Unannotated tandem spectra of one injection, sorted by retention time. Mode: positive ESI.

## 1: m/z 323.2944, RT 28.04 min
(95.0853,647); (97.1011,239); (109.1011,919); (111.1167,280); (113.0596,910); (123.0805,385); (123.1169,999); (127.0754,330); (137.0960,412); (137.1325,893); (141.0912,258); (151.1118,296); (151.1481,733); (155.1069,449); (165.1274,310); (165.1640,325); (169.1223,240); (179.1432,241); (183.1383,236); (277.2889,403); (305.2836,478); (323.2922,839).

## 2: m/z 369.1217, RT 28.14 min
(147.0657,182); (149.0448,999); (167.0554,165); (225.0428,45); (281.0512,513); (299.0617,419); (309.2101,63); (327.2202,21); (340.3574,183); (341.3603,53).

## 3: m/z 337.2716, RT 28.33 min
(97.0349,35); (109.0041,36); (123.1088,60); (149.1688,33); (161.0694,28); (165.0678,51); (193.1755,57); (197.2008,42); (207.2180,51); (209.2101,56); (239.2348,35); (255.2559,50); (267.2557,30); (277.1099,65); (279.1844,49); (281.2150,100); (295.0384,48); (301.3605,89); (302.3221,52); (306.3203,60); (307.3002,999); (319.3020,607).

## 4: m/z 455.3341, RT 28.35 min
(169.1328,66); (195.0863,104); (214.1855,55); (295.3176,80); (315.1791,55); (329.2227,53); (339.3596,56); (352.3524,89); (353.4092,59); (370.1710,46); (371.1234,189); (381.3458,94); (382.4385,145); (392.3547,42); (393.2061,67); (395.1769,246); (396.2795,57); (397.3112,165); (399.2354,140); (409.4307,72); (437.4369,999); (438.4972,168).

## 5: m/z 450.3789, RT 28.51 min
(126.9922,57); (145.0075,172); (163.0040,176); (180.1219,26); (212.2246,21); (254.3073,25); (365.2591,58); (369.1563,22); (385.9343,29); (391.2988,123); (392.3957,41); (394.3843,22); (395.3660,31); (397.2375,34); (405.4620,67); (406.2028,29); (409.4575,26); (415.4838,72); (431.4758,31); (432.4283,448); (433.4550,999); (434.3613,46).

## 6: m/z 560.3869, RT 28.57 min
(123.0207,157); (248.0481,223); (282.1491,210); (309.3367,137); (366.4127,125); (442.2529,147); (448.4609,267); (457.3690,165); (459.2636,161); (473.4743,247); (475.3476,247); (497.4115,353); (501.3877,393); (503.1111,162); (514.4898,300); (515.4481,516); (517.8633,205); (525.4749,313); (530.6668,120); (541.5990,304); (542.5230,999); (543.5238,556).

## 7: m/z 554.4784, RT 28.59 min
(199.0906,434); (200.0898,23); (311.3087,999); (312.2802,102); (536.4521,38); (537.4020,61).

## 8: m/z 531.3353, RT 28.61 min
(162.9958,112); (309.2522,77); (357.3033,80); (391.1548,69); (412.3637,83); (442.1268,208); (446.4014,178); (471.3542,201); (472.4795,100); (473.3310,94); (475.3992,202); (485.6903,101); (486.5489,64); (487.5269,177); (495.4168,113); (496.2915,61); (499.5557,89); (513.4239,999); (514.3859,194); (519.4616,67); (522.3206,154); (522.9622,96).

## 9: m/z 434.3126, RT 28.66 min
(123.0633,112); (149.0726,113); (179.1303,154); (197.2171,109); (211.0581,235); (315.2388,142); (320.9272,420); (321.9889,210); (323.0418,691); (324.9612,161); (330.3463,122); (336.4141,130); (345.0310,111); (374.4603,200); (375.3218,138); (376.3746,581); (388.3634,185); (389.2817,352); (393.4733,111); (398.4065,164); (416.4734,928); (417.4368,999).

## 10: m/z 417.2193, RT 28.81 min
(207.1205,28); (231.2666,24); (273.2825,31); (297.1900,27); (305.2944,44); (315.3569,39); (319.1752,83); (331.9980,26); (333.3607,53); (356.9749,31); (360.4209,27); (361.2006,999); (362.2951,36); (363.2693,125); (371.4364,61); (372.3352,45); (375.2399,69); (381.4544,40); (387.3669,30); (399.3322,395); (400.4172,40); (409.2211,29).

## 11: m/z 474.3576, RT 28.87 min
(102.1270,23); (109.1008,47); (139.0746,43); (149.1317,37); (151.1479,54); (167.1433,26); (195.1379,999); (196.1414,731); (222.9761,50); (332.1947,50); (362.1589,44); (363.1627,68); (418.2233,32); (419.2250,170); (458.3351,22).

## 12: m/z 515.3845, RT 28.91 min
(128.8804,112); (295.8089,68); (357.2346,80); (376.4098,57); (383.2154,65); (389.3498,74); (403.4149,65); (413.3451,60); (427.3481,71); (430.0592,119); (431.3036,122); (441.4100,132); (451.6567,94); (455.3676,359); (456.4197,62); (457.4559,169); (459.4421,103); (473.1746,128); (479.4317,57); (497.4971,999); (498.5400,331); (507.5569,79).

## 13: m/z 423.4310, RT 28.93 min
(140.0661,999); (141.0862,23); (151.0761,26); (211.0534,36); (279.2899,32); (293.2830,33); (305.3771,21); (339.1767,34); (349.3308,187); (350.3759,31); (351.2841,28); (361.3227,29); (365.3309,27); (367.3434,58); (376.3517,20); (377.4554,104); (378.3820,91); (387.4693,74); (391.3674,24); (405.4243,695); (406.4262,143); (415.1749,34).

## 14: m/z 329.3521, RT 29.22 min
(175.0206,148); (183.0257,38); (189.0900,53); (199.2082,37); (203.1698,75); (205.1158,48); (209.1259,90); (212.2271,115); (217.0937,262); (250.9976,410); (252.9397,823); (255.1218,72); (268.3189,108); (269.1173,73); (273.2053,454); (274.1588,51); (283.3270,95); (284.2372,34); (293.2096,42); (300.3422,104); (311.2477,999); (312.2342,58).

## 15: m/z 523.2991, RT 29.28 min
(116.9866,144); (193.0718,115); (221.1068,115); (297.1970,25); (309.1804,115); (325.2071,446); (400.4364,38); (401.2943,999); (445.3360,42); (505.3965,51).

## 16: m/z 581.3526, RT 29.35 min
(163.0692,249); (227.2540,999); (340.9708,277); (408.4782,212); (429.3061,375); (448.7668,280); (461.2665,199); (477.5436,223); (495.9444,399); (518.4580,292); (521.3522,727); (523.5841,309); (525.3304,789); (535.4592,207); (536.9760,352); (545.3762,545); (546.4044,260); (548.8031,280); (562.9365,567); (563.5858,813); (564.8516,854); (571.7434,291).

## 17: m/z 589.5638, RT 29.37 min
(306.3101,999); (309.3286,55); (335.0643,90); (405.3156,61); (463.4429,73); (473.3108,63); (477.4734,68); (502.5393,244); (504.3689,81); (505.3000,74); (529.5638,237); (531.3969,188); (533.4518,83); (534.2463,55); (543.4788,86); (546.8136,90); (553.6552,57); (570.2734,108); (571.5096,473); (572.6746,338); (573.5848,383); (581.2493,136).

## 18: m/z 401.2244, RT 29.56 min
(283.2634,16); (289.0991,14); (311.2943,306); (312.2979,414); (313.3010,81); (345.1614,251); (346.1646,101); (401.2237,999).

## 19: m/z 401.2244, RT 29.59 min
(283.3301,30); (311.3311,999); (312.3242,967); (313.3296,174); (345.2073,221); (346.2005,159); (384.4203,28); (385.3284,21).

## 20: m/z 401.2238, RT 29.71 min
(311.2946,852); (312.2981,204); (345.1617,241); (401.2240,999).

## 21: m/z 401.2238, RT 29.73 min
(311.3453,999); (312.3297,269); (345.2048,205).

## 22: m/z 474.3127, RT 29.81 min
(325.3890,48); (362.2913,114); (416.4686,32); (417.4733,49); (418.3310,999); (429.4558,23); (456.4437,60); (457.3898,805); (466.1257,21).

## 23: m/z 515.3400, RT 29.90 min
(192.0076,79); (209.1220,81); (265.0575,81); (279.1871,74); (354.4177,149); (382.3045,77); (384.4300,104); (385.2057,125); (416.3835,75); (430.1763,243); (440.0560,83); (441.2972,401); (452.3347,87); (455.1912,210); (457.4299,324); (459.2993,999); (470.8665,263); (473.4520,73); (492.5372,105); (497.3169,743); (498.3121,372); (506.8127,215).

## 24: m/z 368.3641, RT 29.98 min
(106.1430,24); (123.1551,22); (132.0847,24); (324.3936,22); (326.3217,45); (332.3846,37); (340.4104,999); (350.3721,328); (351.3715,62).

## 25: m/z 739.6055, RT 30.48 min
(364.8125,243); (381.7103,164); (399.3190,570); (516.0453,168); (519.5279,188); (550.0484,314); (574.9650,186); (607.6906,224); (608.8508,235); (637.6237,166); (638.5955,189); (641.4541,171); (655.7080,294); (665.5773,406); (666.2864,198); (679.5286,715); (681.1749,715); (693.6973,333); (701.0267,289); (721.5833,999); (722.5191,284); (731.1885,284).

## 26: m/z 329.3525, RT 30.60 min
(98.9839,999); (131.9707,62); (226.8861,223); (268.2610,84); (307.3482,62); (309.2766,62); (314.8167,59).

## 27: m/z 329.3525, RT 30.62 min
(174.9671,159); (177.0751,174); (188.9100,90); (197.0493,133); (203.2267,56); (209.1209,54); (211.9735,70); (217.1847,76); (231.8129,62); (245.0184,76); (247.1696,82); (251.0566,720); (252.0846,107); (253.0469,621); (254.2202,46); (269.2982,180); (273.2704,71); (284.2881,999); (287.1825,85); (288.2881,90); (311.3736,475); (312.2320,105).

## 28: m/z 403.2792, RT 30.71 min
(104.9830,23); (136.9052,158); (263.2368,26); (311.2931,53); (312.2522,90); (313.3018,25); (329.2343,999); (335.2772,24); (384.4150,23); (385.3393,165).

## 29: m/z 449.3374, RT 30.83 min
(95.0887,26); (138.1108,47); (181.2317,36); (207.1093,33); (210.0522,32); (235.2255,30); (250.1943,27); (305.3494,27); (309.3148,46); (315.2594,25); (327.2917,37); (376.3804,26); (389.4247,138); (393.3466,232); (404.4328,63); (405.3205,27); (406.1609,33); (413.4131,63); (430.8058,55); (431.4390,999); (432.4569,75); (433.2112,55).

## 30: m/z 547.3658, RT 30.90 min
(273.2752,70); (428.0598,115); (429.5034,91); (449.2783,67); (458.4620,70); (459.5483,75); (463.2887,69); (473.2314,110); (482.7424,67); (485.8033,82); (487.2689,338); (488.5523,146); (489.4248,149); (501.8555,109); (502.5378,108); (504.1640,66); (511.6126,101); (512.6141,109); (515.5751,148); (529.3902,999); (530.5391,602); (538.5933,131).

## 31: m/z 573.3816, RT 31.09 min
(184.0200,132); (271.1811,73); (305.3682,75); (435.7485,189); (443.4260,105); (444.4489,112); (457.1546,101); (485.7838,79); (488.1076,431); (489.2556,164); (499.3442,106); (510.7654,116); (512.7263,95); (515.5098,185); (529.2940,107); (535.2290,97); (551.0745,90); (554.5108,121); (555.6208,999); (556.6293,169); (558.6244,121); (564.9781,161).

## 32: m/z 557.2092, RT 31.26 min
(183.1354,233); (199.0580,22); (311.3246,49); (339.9569,203); (371.1687,26); (499.2753,28); (538.5840,80); (539.7561,845); (540.3596,999); (548.6779,25).

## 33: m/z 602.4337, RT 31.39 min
(315.1277,103); (368.7820,123); (370.3309,150); (427.4916,108); (479.4383,128); (484.8864,108); (495.2755,119); (499.2464,107); (515.3981,811); (517.3030,313); (525.5416,140); (526.6266,118); (544.5415,353); (555.3360,199); (556.5543,113); (567.2670,137); (574.5919,278); (584.4310,999); (585.4413,686); (593.3440,337); (594.0845,135); (596.1347,109).

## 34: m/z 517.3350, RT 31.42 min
(291.0781,30); (292.0815,69); (293.0834,46); (347.1407,102); (348.1442,333); (349.1469,351); (403.2039,82); (404.2068,579); (405.2098,999); (460.2700,33); (461.2729,163).

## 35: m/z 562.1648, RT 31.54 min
(278.1370,34); (361.3799,322); (377.1275,55); (430.5097,39); (446.0821,42); (447.4756,31); (477.2044,41); (499.4268,40); (501.5351,63); (502.3432,147); (503.7747,48); (515.3931,59); (516.4267,543); (517.4055,999); (519.3322,35); (526.4323,28); (529.5717,38); (532.4633,27); (543.7855,191); (544.5232,266); (545.5992,92); (552.7963,41).

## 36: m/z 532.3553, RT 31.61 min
(226.9416,116); (384.4186,85); (390.1706,69); (403.0218,112); (413.4087,223); (420.3477,91); (433.4670,70); (447.2996,98); (465.7686,74); (469.3838,107); (470.5123,79); (472.3949,232); (473.5041,264); (474.3354,187); (475.3637,215); (476.3958,445); (487.6989,103); (496.5015,84); (497.3512,96); (514.4879,627); (515.4285,999); (523.6940,98).

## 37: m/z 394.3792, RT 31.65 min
(123.0974,48); (151.0749,52); (165.1151,43); (182.1088,49); (248.1162,61); (275.0820,42); (280.2938,45); (309.1916,49); (310.1884,59); (328.3457,86); (331.3499,43); (334.2947,114); (335.3816,120); (337.2735,59); (338.3131,66); (348.3036,62); (349.3956,173); (352.3191,129); (359.4087,317); (376.3906,901); (377.2827,999); (385.8503,42).

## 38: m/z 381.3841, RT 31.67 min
(123.0433,38); (125.0502,39); (162.8854,50); (165.1852,33); (183.9519,34); (193.2219,54); (225.2401,91); (237.1171,55); (252.2032,39); (257.2774,59); (259.3136,36); (293.2621,52); (307.2619,54); (321.3128,64); (322.3894,76); (323.3343,192); (325.3954,27); (335.4132,70); (339.3302,42); (345.4128,128); (363.3325,999); (364.3312,235).

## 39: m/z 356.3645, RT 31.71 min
(90.0944,125); (135.0195,35); (155.1263,28); (163.1372,52); (182.1991,45); (225.2058,34); (226.1360,36); (243.2633,59); (250.2906,33); (267.9141,111); (287.2744,30); (293.1990,54); (295.1289,142); (297.1842,45); (299.2621,96); (300.3070,110); (311.3041,108); (321.3170,128); (326.2542,55); (338.3438,999); (339.2882,334); (340.2778,76).

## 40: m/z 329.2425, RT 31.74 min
(135.1484,55); (156.1858,38); (174.9913,81); (177.0288,119); (181.2203,49); (203.1574,46); (209.2148,160); (217.2115,55); (219.2511,211); (245.1880,61); (251.0874,321); (253.0008,999); (255.2379,106); (268.2833,65); (269.2993,146); (273.2769,61); (283.3181,66); (287.1334,51); (297.2036,74); (299.3299,61); (301.3586,58); (310.7176,100).

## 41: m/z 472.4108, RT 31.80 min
(157.0341,43); (253.2172,39); (269.2460,40); (301.2807,39); (329.3786,172); (332.3428,36); (345.2874,470); (346.2643,999); (381.3142,34); (387.3517,156); (399.3464,37); (409.4951,68); (412.2957,61); (414.3432,128); (415.1694,51); (417.3442,102); (426.4547,35); (427.4975,76); (437.3223,63); (454.4480,353); (455.4900,288); (463.7968,68).

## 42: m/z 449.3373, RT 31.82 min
(123.1569,69); (137.1103,56); (253.2389,59); (255.2101,51); (327.3582,54); (336.6720,54); (353.3715,46); (361.2720,55); (375.3741,54); (389.3414,273); (391.3886,107); (392.3803,95); (393.3338,101); (403.2928,46); (404.3693,78); (407.4525,92); (408.3491,140); (413.4330,83); (421.4588,42); (431.4730,999); (432.4342,200); (433.2256,69).

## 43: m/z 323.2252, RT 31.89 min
(123.0625,138); (125.1658,126); (137.0349,248); (151.1711,120); (155.1293,95); (183.0797,83); (199.1138,87); (219.1849,111); (227.1610,107); (235.1936,85); (239.2550,77); (251.1652,78); (253.2570,77); (264.2184,161); (265.2592,326); (267.0925,105); (277.3205,159); (281.1376,189); (287.3287,254); (295.2833,119); (305.2321,999); (306.2754,274).

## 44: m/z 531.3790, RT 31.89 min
(99.0455,23); (109.9823,21); (140.1045,92); (151.0497,25); (155.9687,21); (164.9205,65); (213.0318,38); (276.7474,26); (301.3270,24); (302.1382,26); (307.1078,71); (329.8937,26); (363.1665,283); (402.1165,27); (414.2659,30); (419.1978,999); (419.4277,26); (475.2599,302).

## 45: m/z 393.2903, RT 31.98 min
(71.0933,182); (109.0839,34); (113.0943,250); (114.0758,231); (115.1409,46); (148.9774,883); (150.0107,756); (150.9602,511); (167.0578,127); (168.0579,178); (169.0452,129); (193.1610,28); (261.2916,63); (262.2734,199); (263.1882,150); (279.1991,275); (280.1731,784); (281.1647,999); (335.3854,187); (365.3355,27); (375.4082,346); (376.3706,337).

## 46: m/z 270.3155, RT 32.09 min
(71.0875,999); (83.1186,79); (85.1217,892); (96.9896,74); (99.0763,247); (115.9908,70); (122.9218,48); (128.9098,40); (137.1764,75); (207.2418,58); (208.1719,58); (210.0261,82); (211.2020,61); (211.8300,52); (215.1634,33); (223.1852,89); (226.1200,98); (234.0963,127); (235.2676,291); (238.2233,98); (252.1929,770); (253.2389,305).

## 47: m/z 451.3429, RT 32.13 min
(123.0441,45); (151.1369,53); (169.0135,55); (195.0703,58); (207.1327,41); (283.2507,44); (323.4030,57); (329.3829,62); (335.3896,41); (349.2584,38); (363.3864,93); (369.2398,90); (370.7000,35); (391.3763,253); (392.3469,106); (393.2884,92); (405.3637,44); (406.3236,93); (410.2969,93); (415.3593,146); (433.4039,999); (434.3534,200).

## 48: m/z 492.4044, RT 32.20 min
(171.0598,73); (207.1571,85); (249.0903,93); (330.3458,61); (350.3642,63); (357.1662,87); (391.3581,74); (393.3606,76); (400.3615,86); (405.1194,67); (407.2618,170); (418.4311,66); (429.4456,103); (432.3336,154); (434.3549,157); (435.0813,76); (447.2390,280); (450.3596,65); (457.4314,196); (464.6887,65); (474.4647,999); (475.4748,577).

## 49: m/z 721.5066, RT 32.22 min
(101.0131,43); (107.9672,60); (184.0734,999); (185.0756,83); (240.8435,47); (249.9275,43); (329.2427,689); (330.2464,525); (395.7152,35); (414.2619,48); (437.4683,40); (448.3971,47); (497.9948,45); (541.2825,42); (645.4623,39); (648.9937,43); (664.0934,46); (688.1707,44); (689.3138,41).

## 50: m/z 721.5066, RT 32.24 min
(184.0364,114); (329.3042,34); (330.2702,59); (413.3429,74); (414.2687,144); (415.2929,122); (433.4675,43); (437.2765,34); (533.4941,57); (534.4118,49); (575.5247,26); (635.4363,106); (636.5447,999); (637.6038,62); (651.9213,31); (661.6232,54); (663.3719,140); (664.1016,41); (677.6080,26); (679.2860,27); (703.4969,175); (704.5035,87).

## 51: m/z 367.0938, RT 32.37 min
(94.0952,389); (95.0852,595); (95.9504,296); (97.1010,779); (109.1007,618); (109.9424,384); (123.1173,999); (135.9902,350); (149.1323,514); (167.1048,493); (226.2188,415); (231.7587,338); (282.2790,604); (330.2762,460); (338.3423,552); (339.2316,811); (349.3204,392); (350.0859,382).

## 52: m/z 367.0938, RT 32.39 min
(123.0381,49); (125.1031,50); (151.1165,30); (153.1607,32); (165.2150,30); (193.1543,45); (205.2442,42); (240.2355,33); (254.9335,53); (269.1599,32); (293.2800,84); (297.2802,42); (307.3342,230); (309.0572,999); (311.2518,136); (325.2997,60); (337.3350,51); (338.4177,36); (339.3200,90); (340.1111,210); (348.3746,107); (349.3296,922).

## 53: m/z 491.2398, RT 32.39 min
(207.9755,28); (208.9841,35); (223.9780,103); (224.9788,999); (487.2076,83); (489.2239,369); (491.2392,581).

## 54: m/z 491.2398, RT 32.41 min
(123.1005,66); (135.0015,51); (207.0986,94); (273.3093,95); (329.2576,68); (375.4355,104); (392.3417,48); (403.2853,59); (431.4638,226); (433.4859,182); (435.4809,67); (446.2245,91); (447.5370,67); (456.4106,99); (459.3608,66); (461.7286,59); (463.2944,85); (472.5583,99); (473.4625,999); (474.4565,637); (483.0530,96); (489.4701,169).

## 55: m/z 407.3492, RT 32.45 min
(96.9868,102); (109.1334,51); (123.0832,75); (133.0776,47); (165.0104,41); (182.9981,64); (221.1797,42); (239.2587,83); (277.1552,189); (295.1854,585); (301.2684,46); (333.3983,43); (346.4259,92); (347.2520,522); (348.3193,138); (349.2636,224); (351.2946,51); (371.3699,127); (389.3418,999); (390.4285,101); (399.3499,41); (407.3531,427).

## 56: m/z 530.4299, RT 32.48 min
(139.9721,139); (209.2068,51); (292.2053,688); (293.3226,207); (399.2485,44); (413.3741,440); (447.3788,359); (454.3031,45); (456.4770,78); (457.4341,51); (467.5007,158); (471.4096,194); (472.4067,261); (474.3740,43); (484.5040,79); (485.4561,109); (498.4193,52); (509.4343,42); (512.4752,999); (513.4041,620); (514.4146,45); (516.4718,67).

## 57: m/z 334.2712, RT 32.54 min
(129.0825,178); (132.1578,134); (136.0605,82); (137.0208,294); (152.1885,92); (164.1681,132); (203.1456,510); (204.1804,290); (216.2672,185); (220.2394,77); (221.2551,280); (231.1232,176); (244.1808,212); (256.2452,95); (274.2583,320); (275.1026,465); (277.0380,120); (288.3204,817); (289.2560,606); (290.2700,504); (316.3528,999); (317.2984,944).

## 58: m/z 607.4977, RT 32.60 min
(323.2521,999); (341.1881,125); (413.3036,112); (551.5016,55); (589.5089,38).

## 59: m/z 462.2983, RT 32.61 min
(120.9815,70); (137.0008,356); (138.9927,137); (148.9883,36); (162.0087,967); (163.0039,229); (178.0273,999); (179.0352,636).

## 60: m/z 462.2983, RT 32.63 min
(120.9614,51); (136.9543,239); (161.9518,400); (177.9670,977); (178.9379,236); (319.2722,56); (329.2793,82); (357.2868,35); (399.3745,48); (402.4161,103); (405.4165,59); (407.3477,37); (417.4140,111); (418.3947,117); (420.4174,76); (421.2314,44); (427.3206,37); (443.3485,72); (445.2624,999); (445.9011,37); (447.4872,35); (453.5121,65).

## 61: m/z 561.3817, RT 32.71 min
(137.0101,108); (197.2405,80); (199.1361,83); (255.0848,70); (361.3483,96); (373.3990,69); (413.2779,67); (459.5190,67); (476.4469,123); (485.2274,69); (487.5157,68); (498.5552,133); (501.5064,270); (503.5582,177); (504.2906,105); (505.4619,67); (516.5247,471); (517.6661,120); (518.5827,65); (525.4638,226); (543.5361,999); (544.5026,140).

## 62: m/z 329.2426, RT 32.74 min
(211.7652,92); (270.2415,184); (271.3195,156); (280.7103,85); (299.3135,999); (300.3163,432); (309.0314,103).

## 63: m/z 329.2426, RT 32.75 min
(106.9959,146); (130.1471,113); (145.0235,82); (204.2584,90); (209.2035,62); (210.1507,63); (220.2113,242); (239.0565,53); (241.1766,74); (245.1306,220); (253.1111,210); (255.0815,130); (256.2292,79); (257.1073,70); (267.3305,108); (272.2660,360); (273.1947,116); (288.3344,266); (295.2886,89); (302.2294,68); (312.2381,815); (313.2826,999).

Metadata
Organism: Homo sapiens
MS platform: LTQ Orbitrap Velos
Treatment: mock infection (no virus)
Material: primary lung fibroblasts
Time: 12 h
Method: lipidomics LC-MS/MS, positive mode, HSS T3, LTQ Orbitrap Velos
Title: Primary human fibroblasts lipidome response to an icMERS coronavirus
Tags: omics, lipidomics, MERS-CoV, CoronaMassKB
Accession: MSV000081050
